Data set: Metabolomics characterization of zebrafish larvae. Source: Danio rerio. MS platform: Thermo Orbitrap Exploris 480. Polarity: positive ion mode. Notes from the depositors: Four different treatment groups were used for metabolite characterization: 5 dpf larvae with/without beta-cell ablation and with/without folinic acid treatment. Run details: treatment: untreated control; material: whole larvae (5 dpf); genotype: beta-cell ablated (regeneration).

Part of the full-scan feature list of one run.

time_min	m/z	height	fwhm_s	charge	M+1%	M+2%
2.39	352.306	2.1e5	9	-	-	-
2.39	440.358	2.0e5	8	-	-	-
2.39	420.278	2.0e5	5	-	-	-
2.39	279.159	1.9e5	15	-	-	-
2.39	165.127	1.4e5	14	-	-	-
2.39	149.045	1.3e5	11	-	-	-
2.39	773.645	1.3e5	11	-	-	-
2.39	373.140	1.2e5	3	-	-	-
2.39	368.210	1.2e5	5	-	-	-
2.39	334.222	1.2e5	14	-	-	-
2.39	335.280	1.2e5	6	-	-	-
2.39	335.102	1.1e5	3	-	-	-
2.39	460.194	1.1e5	4	-	-	-
2.39	173.165	1.1e5	5	-	-	-
2.39	121.101	1.1e5	7	-	-	-
2.39	281.051	1.0e5	4	-	-	-
2.39	149.096	9.7e4	7	-	-	-
2.39	353.232	9.4e4	8	-	-	-
2.39	558.422	9.3e4	3	-	-	-
2.39	329.232	9.2e4	21	-	-	-
2.39	98.060	8.6e4	3	-	-	-
2.39	188.128	8.2e4	6	-	-	-
2.39	199.133	8.1e4	9	-	-	-
2.39	371.243	7.8e4	6	-	-	-
2.40	654.332	5.3e5	7	1	40	-
2.40	257.175	3.1e5	12	-	-	-
2.40	207.138	2.6e5	9	-	-	-
2.40	225.148	2.4e5	18	-	-	-
2.40	212.164	2.3e5	8	-	-	-
2.40	183.138	1.9e5	9	-	-	-
2.40	382.280	1.6e5	7	-	-	-
2.40	248.059	1.5e5	10	-	-	-
2.40	300.110	1.4e5	3	-	-	-
2.40	590.390	9.6e4	3	-	-	-
2.40	299.103	8.1e4	3	-	-	-
2.41	269.138	4.0e5	8	-	-	-
2.41	522.249	3.3e5	7	-	-	-
2.41	409.133	3.1e5	5	-	-	-
2.41	286.165	2.9e5	8	-	-	-
2.41	243.159	2.8e5	9	-	-	-
2.41	288.181	2.8e5	9	-	-	-
2.41	484.384	2.6e5	7	-	-	-
2.41	332.207	2.5e5	11	-	-	-
2.41	637.306	2.3e5	8	1	35	-
2.41	260.186	2.2e5	7	-	-	-
2.41	422.130	2.2e5	5	-	-	-
2.41	308.153	2.0e5	7	-	-	-
2.41	179.064	1.8e5	13	-	-	-
2.41	396.332	1.8e5	8	-	-	-
2.41	153.091	1.8e5	12	-	-	-
2.41	500.380	1.7e5	7	-	-	-
2.41	832.512	1.6e5	7	-	-	-
2.41	366.194	1.4e5	11	-	-	-
2.41	304.212	1.2e5	12	-	-	-
2.41	256.191	1.2e5	7	-	-	-
2.41	384.148	1.1e5	5	-	-	-
2.41	171.102	1.1e5	15	-	-	-
2.41	199.097	9.4e4	11	-	-	-
2.41	305.269	9.4e4	5	-	-	-
2.42	664.463	7.0e5	7	1	40	-
2.42	260.149	3.2e5	7	-	-	-
2.42	438.322	2.6e5	7	-	-	-
2.42	356.073	2.4e5	7	-	-	-
2.42	216.159	1.9e5	7	-	-	-
2.42	528.411	1.9e5	6	-	-	-
2.42	244.227	1.7e5	5	-	-	-
2.42	315.180	1.2e5	10	-	-	-
2.42	322.295	1.2e5	9	-	-	-
2.42	202.107	1.2e5	3	-	-	-
2.42	220.097	1.2e5	4	-	-	-
2.43	292.158	5.7e5	6	-	-	-
2.43	278.142	4.8e5	5	-	-	-
2.43	708.489	4.8e5	7	1	42	-
2.43	242.175	2.0e5	6	-	-	-
2.43	179.107	1.7e5	26	-	-	-
2.43	310.168	1.5e5	10	-	-	-
2.43	430.280	1.4e5	5	-	-	-
2.43	254.248	1.3e5	9	-	-	-
2.43	428.231	1.2e5	6	-	-	-
2.43	296.152	1.2e5	13	-	-	-
2.43	248.149	1.1e5	3	-	-	-
2.43	739.511	8.3e4	15	-	-	-
2.43	508.233	7.9e4	3	-	-	-
2.43	273.153	7.7e4	5	-	-	-
2.45	446.095	5.7e5	5	1	19	-
2.45	230.211	5.2e5	5	-	-	-
2.45	213.112	3.7e5	6	-	-	-
2.45	324.238	3.5e5	5	-	-	-
2.45	316.212	2.9e5	14	-	-	-
2.45	230.048	2.6e5	5	-	-	-
2.45	572.437	2.1e5	6	-	-	-
2.45	360.239	1.9e5	16	-	-	-
2.45	231.123	1.9e5	5	-	-	-
2.45	234.134	1.9e5	5	-	-	-
2.45	198.149	1.6e5	7	-	-	-
2.45	169.122	1.6e5	15	-	-	-
2.45	335.294	1.5e5	8	-	-	-
2.45	263.164	1.4e5	20	-	-	-
2.45	833.516	1.3e5	5	-	-	-
2.45	344.134	1.1e5	3	-	-	-
2.45	319.194	9.9e4	5	-	-	-
2.45	346.187	9.8e4	15	-	-	-
2.46	752.515	3.5e5	7	1	41	-
2.46	77.038	1.9e5	4	-	-	-
2.46	364.178	1.3e5	3	-	-	-
2.46	336.148	1.1e5	6	-	-	-
2.46	306.191	8.8e4	5	-	-	-
2.47	442.338	3.5e5	5	-	-	-
2.47	313.085	3.4e5	5	-	-	-
2.47	208.170	2.7e5	6	-	-	-
2.47	599.624	2.3e5	9	-	-	-
2.47	274.201	2.1e5	14	-	-	-
2.47	796.542	1.9e5	7	1	51	-
2.47	317.113	1.9e5	5	-	-	-
2.47	202.144	1.8e5	5	-	-	-
2.47	293.150	1.8e5	5	-	-	-
2.47	616.463	1.7e5	7	-	-	-
2.47	115.075	1.6e5	20	-	-	-
2.47	840.570	1.5e5	7	-	-	-
2.47	170.118	1.3e5	9	-	-	-
2.47	264.196	1.3e5	7	-	-	-
2.47	822.595	1.1e5	18	-	-	-
2.47	660.489	1.0e5	7	-	-	-
2.47	852.605	1.0e5	13	-	-	-
2.48	359.236	7.2e5	9	-	-	-
2.48	308.186	4.9e5	5	-	-	-
2.48	272.222	4.4e5	3	-	-	-
2.48	193.101	4.4e5	4	-	-	-
2.48	303.073	4.2e5	6	-	-	-
2.48	791.675	3.9e5	9	-	-	-
2.48	97.065	3.8e5	14	-	-	-
2.48	290.160	3.7e5	7	-	-	-
2.48	517.331	3.6e5	4	-	-	-
2.48	95.068	3.6e5	4	-	-	-
2.48	229.143	3.6e5	6	-	-	-
2.48	254.212	3.2e5	4	-	-	-
2.48	285.080	3.0e5	5	-	-	-
2.48	782.496	2.8e5	5	1	45	-
2.48	290.142	2.7e5	12	-	-	-
2.48	271.154	2.5e5	15	-	-	-
2.48	380.337	2.5e5	7	-	-	-
2.48	169.134	2.4e5	5	-	-	-
2.48	621.488	2.3e5	4	-	-	-
2.48	474.306	2.0e5	4	-	-	-
2.48	620.365	1.9e5	5	-	-	-
2.48	197.117	1.8e5	22	-	-	-
2.48	464.284	1.7e5	5	-	-	-
2.48	201.015	1.5e5	5	-	-	-
2.48	152.040	1.5e5	6	-	-	-
2.48	180.102	1.5e5	5	-	-	-
2.48	540.260	1.5e5	4	-	-	-
2.48	340.233	1.3e5	7	-	-	-
2.48	524.227	1.3e5	5	-	-	-
2.48	287.222	1.3e5	11	-	-	-
2.48	350.327	1.3e5	10	-	-	-
2.48	363.310	1.2e5	6	-	-	-
2.48	750.538	1.1e5	26	-	-	-
2.48	720.526	1.1e5	5	-	-	-
2.48	285.254	1.0e5	3	-	-	-
2.48	305.196	1.0e5	8	-	-	-
2.48	294.154	9.9e4	5	-	-	-
2.48	362.254	9.7e4	17	-	-	-
2.48	403.977	9.4e4	3	-	-	-
2.49	898.544	5.0e5	5	1	58	-
2.49	77.039	4.6e5	5	-	-	-
2.49	249.170	2.5e5	7	-	-	-
2.49	304.081	2.3e5	5	-	-	-
2.49	473.327	1.6e5	5	-	-	-
2.49	598.621	1.5e5	8	-	-	-
2.49	389.252	1.4e5	3	-	-	-
2.49	647.503	1.3e5	4	-	-	-
2.49	792.517	1.3e5	7	-	-	-
2.49	89.835	1.3e5	3	-	-	-
2.49	93.057	1.3e5	3	-	-	-
2.49	700.572	1.2e5	4	-	-	-
2.49	205.122	1.1e5	20	-	-	-
2.49	228.159	1.1e5	18	-	-	-
2.49	199.169	9.4e4	7	-	-	-
2.49	191.143	8.9e4	11	-	-	-
2.49	89.947	8.2e4	4	-	-	-
2.50	274.111	6.0e5	6	-	-	-
2.50	198.185	4.5e5	5	-	-	-
2.50	367.269	4.0e5	5	-	-	-
2.50	468.389	3.9e5	7	-	-	-
2.50	343.259	3.8e5	6	1	28	-
2.50	424.364	3.6e5	8	1	31	-
2.50	336.202	3.2e5	6	-	-	-
2.50	181.159	2.7e5	7	-	-	-
2.50	336.311	2.6e5	8	-	-	-
2.50	168.035	2.3e5	7	-	-	-
2.50	790.672	2.1e5	15	-	-	-
2.50	278.160	2.1e5	7	-	-	-
2.50	301.165	2.0e5	7	-	-	-
2.50	245.138	1.4e5	12	-	-	-
2.50	866.621	1.4e5	14	-	-	-
2.50	368.001	1.4e5	5	-	-	-
2.50	163.148	1.4e5	6	-	-	-
2.50	217.107	1.1e5	6	-	-	-
2.50	814.559	1.1e5	10	-	-	-
2.50	203.086	9.9e4	5	-	-	-
